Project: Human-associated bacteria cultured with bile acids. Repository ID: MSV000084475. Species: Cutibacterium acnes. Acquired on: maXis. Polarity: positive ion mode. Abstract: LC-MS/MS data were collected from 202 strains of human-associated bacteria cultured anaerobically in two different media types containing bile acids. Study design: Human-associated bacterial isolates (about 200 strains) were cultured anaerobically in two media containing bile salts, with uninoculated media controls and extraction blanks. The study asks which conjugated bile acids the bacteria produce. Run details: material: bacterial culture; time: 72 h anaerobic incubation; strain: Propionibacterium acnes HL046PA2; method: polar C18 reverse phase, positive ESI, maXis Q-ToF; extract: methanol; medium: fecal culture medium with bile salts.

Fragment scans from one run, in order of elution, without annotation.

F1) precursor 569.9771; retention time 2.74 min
565.8108 0.11
565.2947 0.12
473.2677 0.10
471.2175 0.11
470.2874 0.10
446.1040 0.10
443.2579 0.09
326.1704 0.16
318.1781 0.13
284.1492 0.09
247.1436 0.17
246.1281 0.10
245.1270 0.09
232.1255 0.15
227.1046 0.28
219.1493 1.00
217.1351 0.50
213.1606 0.17
197.1279 0.12
188.0727 0.13
187.1095 0.09
183.1527 0.20
174.1363 0.11
169.1372 0.09
169.0983 0.31
141.1008 0.31
120.0801 0.91
84.0830 0.11

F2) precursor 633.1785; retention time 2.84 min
633.1784 1.00
631.1681 0.02
563.3321 0.01
487.1112 0.01
483.1143 0.06
377.0506 0.02
359.0374 0.02
341.0378 0.02
332.1041 0.02
331.0984 0.16
325.0652 0.03
311.1699 0.01
304.0915 0.02
303.0850 0.06
284.1290 0.03
283.1444 0.02
270.1700 0.01
227.1026 0.02
219.0191 0.01
201.1284 0.02
197.1286 0.01
187.1019 0.01
177.0536 0.03
155.0877 0.01
136.0750 0.03
129.1040 0.03
120.0801 0.03
86.0971 0.03

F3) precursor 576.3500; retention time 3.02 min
567.8519 0.14
524.3417 0.21
495.8471 0.23
495.8170 0.17
455.2817 0.14
447.7795 0.24
447.2690 0.21
442.3107 0.21
439.2816 0.22
414.2397 0.15
410.2529 0.18
405.7330 0.26
405.2230 0.41
404.7274 1.00
391.2360 0.39
390.7271 0.41
387.7205 0.15
376.2385 0.15
331.1901 0.29
302.1526 0.24
274.1187 0.21
268.1655 0.22
242.1863 0.17
231.1653 0.38
211.1468 0.19
171.1169 0.17
129.1003 0.16
86.0984 0.44

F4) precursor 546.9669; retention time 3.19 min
515.9734 0.17
486.3082 0.16
473.2711 0.18
454.2438 0.13
435.2691 0.18
432.3706 0.14
426.2345 0.24
412.2194 0.19
399.2043 0.30
305.1615 0.18
303.2101 0.14
300.9847 0.19
289.0368 0.14
282.1179 0.21
281.1965 0.14
281.1268 0.21
261.1212 0.29
245.1241 0.17
244.1303 1.00
224.0913 0.15
187.1544 0.14
185.1634 0.43
151.1315 0.15
147.0790 0.16
136.0740 0.24
130.0481 0.24
95.8949 0.13
86.0960 0.46

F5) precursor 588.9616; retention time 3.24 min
542.2792 0.07
541.7752 0.09
541.2549 0.11
540.7531 0.08
530.2602 0.09
529.2514 0.09
511.7227 0.07
507.2404 0.06
488.1901 0.19
473.2204 0.09
459.7121 0.07
459.2145 0.20
399.2011 0.11
337.2314 0.09
245.1276 0.12
244.1269 0.30
235.1432 0.14
227.1064 0.10
217.1340 0.06
213.1614 0.08
202.1292 0.09
201.1242 0.54
174.1321 0.16
173.1287 1.00
147.0774 0.16
136.0790 0.23
120.0831 0.06
86.0970 0.43

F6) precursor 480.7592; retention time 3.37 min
469.2351 0.09
466.2413 0.09
457.7321 0.07
429.2212 0.08
421.1732 0.25
405.7151 0.07
404.1430 0.06
387.1153 0.08
376.1530 0.07
365.1518 0.10
346.1763 0.07
338.1421 0.12
294.1405 0.09
292.1321 0.34
275.1012 0.16
258.1117 0.07
227.1651 0.07
213.0872 0.08
202.0936 0.10
195.0854 0.12
182.1016 0.14
181.0992 0.24
181.0562 0.11
169.1330 0.22
155.0789 0.10
137.0820 0.12
136.0757 1.00
86.0972 0.36

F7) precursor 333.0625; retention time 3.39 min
333.0658 0.75
310.0604 0.09
306.0608 0.08
301.2024 0.07
296.2163 0.10
290.1174 0.10
279.1681 0.07
277.0755 0.06
265.0498 0.09
205.1348 0.10
203.9174 0.10
167.0685 0.08
157.0813 0.08
156.0788 0.10
142.0628 0.07
131.0723 0.09
130.0645 1.00
126.0862 0.06
120.0792 0.19
104.0570 0.11

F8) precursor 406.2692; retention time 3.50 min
391.2101 0.06
387.0347 0.07
387.0032 0.06
334.8719 0.06
326.9960 0.14
318.9852 0.07
307.1769 0.07
302.8945 0.04
294.0156 0.04
259.2006 0.09
240.0573 0.09
234.1664 0.11
233.1879 0.06
233.1605 0.08
217.1452 0.07
204.1393 0.09
179.1172 0.07
149.0213 0.11
146.1194 0.08
122.9365 0.06
121.0772 0.12
120.0798 1.00
105.0724 0.10
86.0973 0.29

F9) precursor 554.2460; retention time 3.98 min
554.2460 1.00
539.2811 0.01
538.2559 0.02
537.6158 0.01
537.2392 0.05
536.2324 0.15
518.2183 0.04
501.2284 0.02
500.3510 0.01
500.2190 0.03
467.6513 0.01
451.7110 0.01
413.2635 0.01
399.0046 0.01
373.1756 0.01
346.8239 0.01
336.8967 0.01
286.1796 0.01
284.2050 0.01
246.1592 0.01
217.9745 0.01
187.1128 0.02
144.1169 0.01
139.1103 0.01
110.0667 0.01
104.1074 0.03
88.0401 0.01
84.0766 0.01

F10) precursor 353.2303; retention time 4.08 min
353.2284 1.00
308.1715 0.10
306.9325 0.09
304.3595 0.08
296.9319 0.12
295.0103 0.07
292.9001 0.10
291.2080 0.07
291.1581 0.07
287.0962 0.07
277.1469 0.09
276.9446 0.06
275.1249 0.07
238.0825 0.09
235.1248 0.07
218.0585 0.06
213.1227 0.13
210.8520 0.07
210.1345 0.09
204.9272 0.09
194.0563 0.10
189.1220 0.08
187.0721 0.08
158.9259 0.10
155.0894 0.11
137.9678 0.08
136.0759 0.08
123.1149 0.08

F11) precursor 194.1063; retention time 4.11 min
181.9897 0.06
176.0730 0.04
171.0594 0.05
171.0167 0.05
160.0993 0.03
153.0948 0.03
151.0260 0.07
142.0493 0.03
141.0239 0.04
138.0518 0.04
136.9369 0.05
136.0852 0.05
135.0437 1.00
131.0842 0.06
128.9840 0.06
121.0635 0.09
115.9550 0.03
110.0333 0.07
107.0479 0.14
98.0555 0.07
91.0568 0.05
86.0963 0.06
85.9459 0.03
84.9591 0.05
83.0832 0.05
81.0558 0.02

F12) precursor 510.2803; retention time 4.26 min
510.2808 1.00
508.2882 0.02
494.2733 0.02
492.4030 0.02
492.2764 0.03
474.2460 0.04
458.2412 0.03
457.2588 0.02
454.2471 0.02
429.1614 0.02
410.1634 0.03
407.1731 0.02
404.8943 0.02
398.7674 0.02
397.1833 0.02
385.7399 0.02
332.8901 0.03
323.0816 0.03
309.2616 0.03
270.8919 0.03
258.9522 0.02
226.9530 0.04
213.0849 0.02
204.9070 0.03
199.1458 0.03
111.0428 0.02
100.9500 0.03
94.0389 0.02

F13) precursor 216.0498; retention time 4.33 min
216.0479 1.00
214.2161 0.04
203.0271 0.09
202.0292 0.07
201.0243 0.25
199.0451 0.05
189.0380 0.10
188.0515 0.05
187.0645 0.07
173.0350 0.08
163.1498 0.05
162.0441 0.08
161.9913 0.09
161.0407 0.11
158.0681 0.05
157.0655 0.04
144.0619 0.08
128.0625 0.03
121.0014 0.06
115.9981 0.06

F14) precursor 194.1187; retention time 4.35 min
175.0282 0.10
165.0740 0.06
157.0899 0.07
154.9799 0.09
136.0462 0.06
135.0440 1.00
123.0550 0.05
119.0596 0.05
107.0479 0.33
98.9887 0.07
97.9910 0.11

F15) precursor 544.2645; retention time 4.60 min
544.2695 1.00
541.2567 0.09
521.1438 0.07
494.0624 0.07
483.1179 0.05
480.7359 0.06
451.3193 0.10
445.9372 0.07
417.1904 0.12
414.7982 0.08
387.8439 0.06
382.8185 0.05
361.2280 0.07
360.2185 0.06
352.0544 0.05
325.6755 0.10
315.0268 0.07
312.9606 0.09
292.8586 0.07
278.2814 0.06
277.2496 0.05
276.8191 0.06
238.9260 0.06
234.9024 0.09
230.8905 0.15
224.9361 0.08
188.0842 0.07
80.9515 0.09

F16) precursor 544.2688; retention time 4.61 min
544.2681 1.00
542.2581 0.13
525.0034 0.07
524.2522 0.10
518.8038 0.05
472.2715 0.07
469.2870 0.07
462.1615 0.07
428.8802 0.14
427.1792 0.11
423.2449 0.08
382.8511 0.05
364.8744 0.07
342.9964 0.12
324.2075 0.05
312.0222 0.05
306.8400 0.07
295.9600 0.05
292.8884 0.08
255.0455 0.09
238.1459 0.07
200.9574 0.06
197.1313 0.09
192.9397 0.08
166.9152 0.10
139.0732 0.09
126.9645 0.10
90.9715 0.08

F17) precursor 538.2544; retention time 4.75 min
538.2520 1.00
528.2543 0.09
520.2349 0.27
502.2254 0.10
500.3119 0.14
495.1650 0.09
431.8174 0.09
408.9955 0.11
387.9465 0.12
362.7952 0.12
356.9727 0.09
348.1449 0.11
291.1059 0.11
284.0910 0.14
261.0535 0.15
258.8886 0.09
247.9777 0.11
200.9572 0.16
197.0807 0.15
185.0727 0.08
184.0745 0.50
166.0841 0.09
140.9970 0.09
135.9682 0.09
132.9683 0.09
128.9541 0.09
117.9993 0.08
104.1047 0.11

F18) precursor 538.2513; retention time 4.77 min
538.2520 1.00
521.2445 0.11
520.2308 0.31
519.2978 0.05
518.3188 0.10
504.2007 0.06
503.9583 0.04
502.3450 0.05
502.2192 0.14
500.3214 0.08
462.2956 0.06
452.9225 0.05
378.8539 0.06
359.2509 0.08
355.1425 0.08
334.8930 0.06
239.0566 0.07
226.9550 0.07
184.0716 0.27
152.8900 0.08
144.0632 0.07
104.1108 0.09
86.0929 0.04

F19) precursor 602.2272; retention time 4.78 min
578.2482 0.19
561.2414 0.08
560.2359 0.09
548.2963 0.07
546.2563 0.12
545.2714 0.35
544.2654 1.00
539.2562 0.10
537.4665 0.07
536.2906 0.09
508.8298 0.10
487.2722 0.07
471.8909 0.07
453.1455 0.11
452.9727 0.07
354.9358 0.10
330.9076 0.15
296.2601 0.10
290.9124 0.07
284.1224 0.08
282.9149 0.07
272.9530 0.06
252.9734 0.10
248.9695 0.06
241.9832 0.08
192.0720 0.06
143.0815 0.07
127.0402 0.09

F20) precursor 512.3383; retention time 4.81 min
512.3436 0.14
425.9615 0.10
410.7874 0.11
374.2542 0.07
346.8774 0.08
332.9991 0.07
316.8595 0.09
308.8956 0.11
297.9068 0.06
271.9516 0.13
270.9376 0.07
265.9900 0.08
261.0968 0.07
248.8845 0.07
224.9312 0.09
224.0353 0.08
222.9493 0.12
219.0430 0.11
211.0938 0.09
207.1324 0.12
193.0982 0.10
184.0719 1.00
155.0034 0.08
140.0664 0.07
104.1066 0.32
86.0953 0.08
84.0146 0.15
80.9480 0.06

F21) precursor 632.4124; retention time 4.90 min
484.2614 0.03
483.2610 0.08
466.2577 0.07
465.2526 0.32
448.2506 0.03
447.2417 0.14
432.2830 0.04
431.2769 0.21
429.2325 0.03
428.2673 0.03
374.2781 0.06
373.2734 0.21
357.2681 0.04
356.2675 0.35
355.2634 1.00
337.2461 0.03
245.1534 0.02

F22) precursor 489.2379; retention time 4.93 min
483.2596 0.17
471.2554 0.11
465.2529 1.00
456.7494 0.08
454.2578 0.17
453.2598 0.49
448.2472 0.21
447.7405 0.11
447.2401 0.55
447.1961 0.10
433.2364 0.36
432.2877 0.15
431.2740 0.77
429.2494 0.10
418.0790 0.08
411.2224 0.17
355.2522 0.08
337.2557 0.14
259.1674 0.08
227.1833 0.16
220.9118 0.09
209.1313 0.09
202.1290 0.08
197.0604 0.10
110.0724 0.08
83.0589 0.08
82.9488 0.13
80.9478 0.51

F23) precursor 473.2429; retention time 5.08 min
471.2451 0.25
455.3002 0.57
454.2847 0.18
451.2756 0.52
450.2599 1.00
449.2546 0.87
448.2784 0.22
446.6924 0.34
431.2518 0.81
429.1096 0.31
423.2426 0.35
417.2844 0.28
413.2378 0.46
408.9417 0.32
398.2816 0.29
397.2754 0.17
368.8249 0.28
358.9813 0.29
342.1238 0.17
329.0296 0.25
321.9118 0.21
288.9122 0.22
244.0122 0.19
191.1790 0.27
158.9640 0.37
107.0812 0.35
86.0943 0.33
82.9472 0.33

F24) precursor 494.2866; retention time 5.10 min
494.2907 1.00
473.3202 0.09
466.2898 0.04
465.2520 0.04
458.2743 0.08
454.2573 0.05
453.2539 0.05
452.2390 0.05
449.2519 0.05
447.2456 0.10
412.1259 0.04
361.2334 0.08
353.8974 0.05
341.2043 0.05
336.8782 0.05
334.0949 0.04
331.1544 0.06
322.2625 0.04
306.8980 0.04
256.1462 0.05
244.8720 0.06
220.9558 0.08
193.0809 0.05
184.0728 0.10
167.1183 0.06
158.9641 0.06
128.9517 0.05
95.0505 0.06

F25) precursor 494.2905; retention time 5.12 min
494.2873 1.00
483.4596 0.08
466.2523 0.10
465.2464 0.08
454.9705 0.12
454.2695 0.09
442.8059 0.08
435.2249 0.05
426.2981 0.08
416.1615 0.09
408.6950 0.10
404.9755 0.09
383.1175 0.08
359.2041 0.07
350.8979 0.07
289.0940 0.06
278.8968 0.06
276.1900 0.13
245.2275 0.06
228.0476 0.08
223.1324 0.06
213.1598 0.08
197.1175 0.06
167.9702 0.09
125.0028 0.08
113.0618 0.11
90.9746 0.22

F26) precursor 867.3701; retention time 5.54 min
782.0822 0.03
663.7830 0.02
621.2780 0.02
566.8317 0.03
560.8099 0.02
552.8121 0.03
540.2906 0.02
455.1684 0.11
454.1683 0.35
453.1675 1.00
443.2323 0.02
437.1908 0.06
395.9069 0.02
226.9467 0.03
201.1019 0.02
173.0229 0.02
90.9776 0.02

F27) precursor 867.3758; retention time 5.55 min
787.3817 0.04
768.6002 0.03
672.7027 0.03
529.2959 0.04
502.8951 0.05
457.1764 0.04
457.0099 0.03
456.1695 0.03
455.1667 0.10
454.1725 0.29
453.1668 1.00
438.1932 0.05
437.1858 0.08
415.1653 0.04
413.2349 0.04
362.9272 0.03
338.1310 0.03
330.1036 0.04
305.7692 0.03
288.9238 0.07
262.9149 0.03
226.9499 0.03
218.9019 0.04
196.1185 0.03
186.9784 0.03
158.9638 0.07
105.0654 0.03
85.0515 0.03

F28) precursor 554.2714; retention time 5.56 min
536.8235 0.05
515.0200 0.08
508.1858 0.06
479.0442 0.07
444.0173 0.09
440.3164 0.06
438.1950 0.34
437.1949 0.43
418.9793 0.06
364.0363 0.06
330.8630 0.05
295.0939 0.08
287.0111 0.07
218.9260 0.08
200.9458 0.06
190.9190 0.14
141.0731 0.17
140.0658 1.00
128.9515 0.08
114.0889 0.10

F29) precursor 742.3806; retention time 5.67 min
579.1949 0.10
578.9843 0.10
564.1719 0.16
556.3062 0.67
540.2995 0.15
538.2874 0.10
521.1708 0.17
423.0988 0.12
416.2264 0.11
352.9100 0.11
338.2833 0.24
337.2713 1.00
302.1378 0.14
295.0846 0.11
294.0712 0.31
282.2770 0.10
268.8835 0.10
266.9054 0.11
256.9675 0.14
245.2122 0.10
226.9567 0.12
221.0462 0.11
220.0347 0.20
194.9318 0.10
176.0929 0.26
140.0705 0.33
128.9530 0.16
104.1059 0.17

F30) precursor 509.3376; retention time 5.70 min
447.2424 0.05
445.7916 0.08
429.2327 0.21
413.2596 0.07
411.2213 0.11
406.9537 0.07
397.0131 0.06
348.6641 0.09
307.0872 0.08
306.8610 0.10
297.0461 0.12
282.0981 0.08
258.9109 0.09
248.9496 0.11
248.8954 0.08
236.9661 0.12
233.9899 0.08
228.8907 0.08
200.9575 0.06
184.0725 1.00
177.1641 0.06
144.0747 0.08
111.1124 0.12
105.8598 0.06
104.1058 0.09
86.0957 0.15
84.0447 0.08
82.9469 0.10

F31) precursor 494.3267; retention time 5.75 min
494.3260 0.04
437.2020 0.04
436.2520 0.05
435.1923 0.03
428.2825 0.03
408.4038 0.05
378.2479 0.03
377.2500 0.03
353.0818 0.03
333.0279 0.03
309.7835 0.03
258.1019 0.04
255.1374 0.03
240.1010 0.03
237.2189 0.03
226.8972 0.03
220.9303 0.04
184.0728 1.00
158.9641 0.03
142.9501 0.04
140.0618 0.04
128.9552 0.04
125.0012 0.12
107.0847 0.07
104.1073 0.30
103.9342 0.03
90.9764 0.05
87.1034 0.04

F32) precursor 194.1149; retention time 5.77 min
194.1189 0.16
171.0442 0.05
154.0334 0.04
141.1387 0.05
136.0463 0.12
135.0432 1.00
134.1600 0.03
132.0805 0.09
122.0946 0.06
107.0507 0.18
105.0741 0.07
93.0698 0.05

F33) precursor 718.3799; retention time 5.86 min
701.3744 0.11
674.9603 0.11
609.1373 0.15
587.1373 0.10
533.3319 0.12
533.3009 0.12
532.3082 0.35
531.3132 0.11
524.2513 0.11
516.2938 0.11
515.9117 0.10
514.2947 0.26
511.7980 0.13
349.1102 0.11
314.2738 0.48
313.2710 1.00
310.9153 0.11
298.1019 0.10
261.1602 0.12
228.1340 0.12
186.9141 0.12
184.0705 0.13
159.0923 0.11
128.9516 0.18
126.9573 0.10
125.9804 0.11
115.9590 0.09
95.0826 0.10

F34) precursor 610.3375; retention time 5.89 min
495.2255 0.10
490.2840 0.10
468.2765 0.12
449.2542 0.11
437.2670 0.47
413.2420 0.11
378.2486 0.12
365.1917 0.10
357.2782 0.19
340.8624 0.09
339.2817 0.13
338.2273 0.10
337.2740 1.00
294.0740 0.22
275.1511 0.10
275.0615 0.11
274.8364 0.10
200.9528 0.20
176.0901 0.25
163.1492 0.09
159.1115 0.10
158.0796 0.22
140.0705 0.10
128.9481 0.12
128.0684 0.10
97.1006 0.10
86.0612 0.10
80.9485 0.25

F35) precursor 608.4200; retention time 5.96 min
608.4208 0.05
472.2756 0.03
468.2740 0.03
467.2599 0.13
450.2584 0.04
449.2573 0.20
435.2406 0.03
432.2608 0.03
431.2459 0.16
421.2732 0.03
415.2693 0.03
412.7776 0.03
412.2821 0.08
403.7732 0.03
403.2699 0.03
394.2656 0.06
375.2875 0.04
359.2818 0.04
358.2816 0.35
357.2788 1.00
339.2712 0.06
243.1764 0.03
229.1592 0.03
217.1907 0.03
193.1200 0.04
163.1473 0.03
161.1310 0.04
135.1177 0.03

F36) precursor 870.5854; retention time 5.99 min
480.2964 0.04
479.2955 0.14
478.2915 0.92
475.2379 0.06
474.2449 0.06
461.2839 0.06
460.2795 0.26
437.2696 0.03
417.2396 0.03
415.2784 0.03
339.2770 0.03
338.2760 0.29
337.2737 1.00
307.2785 0.03
306.2806 0.08
263.2396 0.04
216.0589 0.07
198.0538 0.02
173.0212 0.03
142.0266 0.02

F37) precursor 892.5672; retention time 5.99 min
851.5261 0.04
845.4942 0.02
522.2549 0.02
504.3034 0.03
502.2784 0.07
501.2721 0.16
500.2738 1.00
498.2204 0.05
496.2241 0.05
473.1924 0.02
458.2346 0.14
457.2318 0.53
440.2203 0.03
439.2185 0.14
437.2610 0.04
415.2695 0.02
337.2891 0.02

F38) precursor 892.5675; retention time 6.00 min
852.5323 0.06
851.5394 0.11
846.5282 0.04
845.5256 0.10
743.6190 0.03
542.3200 0.06
522.2483 0.04
502.2847 0.11
501.2824 0.33
500.2739 1.00
500.2134 0.02
499.3354 0.02
499.2653 0.04
497.2227 0.07
496.2071 0.03
482.2580 0.03
459.2222 0.03
458.2401 0.15
457.2288 0.56
440.0276 0.03
439.2267 0.06
438.2624 0.05
437.2680 0.16
435.2443 0.04
377.2492 0.03
337.2823 0.05
177.0002 0.03
104.1091 0.04

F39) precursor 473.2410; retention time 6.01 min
473.2362 0.14
467.2611 0.18
455.1903 0.14
449.2513 0.23
438.2739 0.26
437.2692 0.66
431.2500 0.25
417.1725 0.11
415.2819 0.56
404.7404 0.09
395.2228 0.10
364.1702 0.12
337.2758 0.12
306.2769 0.10
270.0549 0.11
259.2513 0.09
209.0781 0.11
177.1638 0.11
149.1337 0.12
121.1031 0.11
119.0899 0.09
105.0678 0.12
98.9837 0.11
97.0967 0.09
95.0837 0.10
83.0865 0.11
81.0708 0.16
80.9476 1.00

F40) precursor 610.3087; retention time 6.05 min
561.2280 0.03
549.2602 0.02
543.3235 0.06
542.3200 0.29
486.2462 0.02
486.2152 0.02
485.2532 0.10
484.2514 0.11
483.2478 1.00
480.8932 0.02
461.2006 0.07
439.2174 0.03
390.3426 0.02
357.0760 0.02
339.1758 0.02
337.2740 0.03
319.2643 0.02
250.0235 0.02
248.1386 0.02
200.9491 0.03
189.0541 0.02
172.0271 0.02
158.0807 0.02
146.9813 0.24
104.1071 0.36
86.0958 0.06

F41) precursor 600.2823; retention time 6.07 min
542.3190 0.30
542.2081 0.09
485.2790 0.15
484.2494 0.47
483.2450 1.00
439.2243 0.10
437.2027 0.10
342.0858 0.14
341.8976 0.09
341.3077 0.11
337.2735 0.18
337.2027 0.26
325.0987 0.10
292.8715 0.09
289.0298 0.09
288.1901 0.11
263.2320 0.08
262.9221 0.11
212.0287 0.09
210.9656 0.09
200.9555 0.11
196.9913 0.13
146.9798 0.09
121.0837 0.09
106.1120 0.11
104.1073 1.00
97.1025 0.10
86.0978 0.08

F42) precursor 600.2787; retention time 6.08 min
600.2739 0.09
543.3173 0.23
542.3150 0.28
529.3123 0.08
502.2607 0.09
497.1912 0.08
484.2541 0.11
483.2453 1.00
458.2041 0.10
422.8539 0.15
417.0282 0.08
409.9357 0.10
386.8852 0.07
380.2980 0.08
338.2718 0.09
333.3316 0.12
325.1141 0.08
226.9559 0.09
204.9825 0.09
194.9323 0.08
162.9487 0.09
157.0302 0.11
146.9814 0.06
135.1251 0.09
119.0876 0.06
105.1128 0.09
104.1061 0.49
86.0963 0.07

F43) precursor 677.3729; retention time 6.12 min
677.3710 1.00
675.0445 0.06
618.0164 0.04
593.8384 0.09
553.1804 0.04
543.3259 0.05
542.3225 0.06
518.3135 0.09
515.3179 0.13
483.2523 0.30
480.9021 0.05
460.2461 0.05
459.1821 0.05
416.2079 0.06
336.9304 0.05
322.0730 0.05
313.2736 0.04
301.1066 0.05
268.8934 0.04
268.0988 0.07
227.0658 0.05
217.1182 0.05
200.9524 0.13
195.0027 0.05
184.0743 0.04
128.9523 0.04
104.1078 0.05
86.0958 0.10

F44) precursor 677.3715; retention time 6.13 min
677.3731 1.00
669.4025 0.03
616.2722 0.03
593.2513 0.03
571.2156 0.03
560.3120 0.03
559.3414 0.03
542.3349 0.11
526.2593 0.04
518.3250 0.06
517.1252 0.03
515.3129 0.12
483.2447 0.17
480.2878 0.03
474.1943 0.03
437.2131 0.04
394.9675 0.03
353.2714 0.03
303.0224 0.03
248.1033 0.03
231.0690 0.03
222.9437 0.03
200.9521 0.12
177.0500 0.04
128.9542 0.03
109.1033 0.04
104.1039 0.09
86.0915 0.04

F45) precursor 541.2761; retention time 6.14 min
538.2808 0.03
486.2442 0.02
485.2587 0.03
484.2549 0.22
483.2502 1.00
483.1716 0.03
479.0105 0.02
459.2406 0.03
438.2756 0.03
437.2033 0.04
338.2803 0.06
337.2754 0.09
322.9541 0.03
320.8684 0.02
315.1782 0.02
304.8966 0.02
285.1215 0.02
223.1710 0.03
200.9533 0.06
184.0713 0.07
164.9874 0.03
158.9629 0.04
155.0107 0.07
146.9812 0.33
123.1167 0.02
121.1005 0.03
104.1069 0.51
86.0950 0.10

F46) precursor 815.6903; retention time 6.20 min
716.3545 0.02
704.1740 0.03
595.8976 0.04
568.7345 0.03
543.3229 0.04
542.3191 0.07
519.3107 0.04
518.3303 0.18
498.2657 0.04
480.9727 0.03
480.8455 0.03
461.2473 0.04
459.2433 0.11
459.1327 0.02
437.9318 0.04
404.8230 0.03
336.0031 0.02
332.9215 0.04
282.8897 0.03
216.9197 0.02
204.0807 0.03
185.0739 0.09
184.0741 1.00
147.0241 0.03
146.9802 0.03
128.9467 0.02
104.1077 0.05
86.0971 0.02

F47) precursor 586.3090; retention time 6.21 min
520.3331 0.03
519.3257 0.09
518.3204 0.34
461.2555 0.03
460.2514 0.26
459.2493 1.00
438.2095 0.07
437.2112 0.05
416.2415 0.02
415.2235 0.04
354.3130 0.02
313.2752 0.13
270.2136 0.03
206.0626 0.02
198.9802 0.02
174.0759 0.03
146.9812 0.12
105.1113 0.03
104.1083 0.39
86.0957 0.05

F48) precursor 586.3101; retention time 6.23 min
519.3235 0.07
518.3237 0.30
461.2605 0.03
460.2510 0.20
459.2481 1.00
442.2352 0.02
438.2050 0.03
314.2873 0.03
313.2738 0.08
164.9928 0.02
146.9812 0.08
104.1070 0.39
86.0959 0.04

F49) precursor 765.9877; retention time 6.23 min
763.9744 0.02
520.3311 0.04
519.3244 0.17
518.3220 1.00
515.3161 0.03
496.3357 0.02
460.2556 0.06
459.2483 0.38
184.0712 0.03
105.1124 0.04
104.1067 0.24

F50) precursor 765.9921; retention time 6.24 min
748.3275 0.03
665.6153 0.03
632.6375 0.03
630.2057 0.03
628.5257 0.03
607.1077 0.04
603.2629 0.02
585.4839 0.02
581.4225 0.02
550.2832 0.03
542.2859 0.03
526.8259 0.02
524.3965 0.02
520.3293 0.11
519.3247 0.24
518.3207 1.00
510.3818 0.02
498.8940 0.03
498.2667 0.02
460.2550 0.11
459.2509 0.40
452.7946 0.02
362.9279 0.03
315.2699 0.02
184.0746 0.14
105.1099 0.05
104.1076 0.29
86.0970 0.02

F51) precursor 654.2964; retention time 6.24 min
578.4365 0.04
520.3235 0.05
519.3188 0.17
518.3239 0.48
506.1991 0.04
501.1771 0.04
463.2209 0.04
461.2551 0.07
460.2513 0.33
459.2479 1.00
454.9733 0.05
437.2151 0.05
415.1910 0.05
337.2739 0.04
315.1817 0.04
314.2820 0.06
313.2751 0.12
306.9468 0.04
302.8628 0.05
273.0923 0.05
207.1094 0.06
193.0337 0.04
146.9827 0.11
142.0500 0.05
108.0512 0.04
104.1060 0.45
86.0974 0.08
82.0671 0.04
